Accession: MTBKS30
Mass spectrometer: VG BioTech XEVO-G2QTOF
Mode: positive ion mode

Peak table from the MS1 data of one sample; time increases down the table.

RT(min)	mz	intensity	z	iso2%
2.09	539.127	1.6e2	-	-
2.09	310.184	1.2e2	-	-
2.09	199.986	1.7e2	-	-
2.09	298.114	1.6e2	-	-
2.09	273.070	1.3e2	-	-
2.09	272.081	1.2e2	-	-
2.09	145.051	1.2e2	-	-
2.10	342.144	3.7e2	-	-
2.10	209.043	3.1e2	-	-
2.10	180.090	2.0e2	-	-
2.10	166.077	1.8e2	-	-
2.10	180.086	2.6e2	-	-
2.11	128.950	3.7e2	-	-
2.11	154.989	1.2e2	-	-
2.11	259.126	1.4e2	-	-
2.11	121.029	1.2e2	-	-
2.12	166.087	1.5e2	-	-
2.12	171.990	2.0e2	-	-
2.12	158.001	1.5e2	-	-
2.12	139.004	1.4e2	-	-
2.13	113.061	1.5e2	-	-
2.13	180.083	1.4e2	-	-
2.13	111.043	1.6e2	-	-
2.13	209.047	1.5e2	-	-
2.14	307.085	2.2e2	-	-
2.14	193.068	2.2e2	-	-
2.14	120.080	2.1e2	-	-
2.14	186.956	2.4e2	-	-
2.14	182.987	2.1e2	-	-
2.14	355.088	1.5e2	-	-
2.15	110.020	2.5e2	-	-
2.15	143.034	1.7e2	-	-
2.15	127.570	1.6e2	-	-
2.15	156.961	1.2e2	-	-
2.15	150.072	4.0e2	-	-
2.15	113.963	1.7e2	-	-
2.16	169.977	3.4e2	-	-
2.16	328.195	2.9e2	-	-
2.16	173.076	2.2e2	-	-
2.16	89.507	1.3e2	-	-
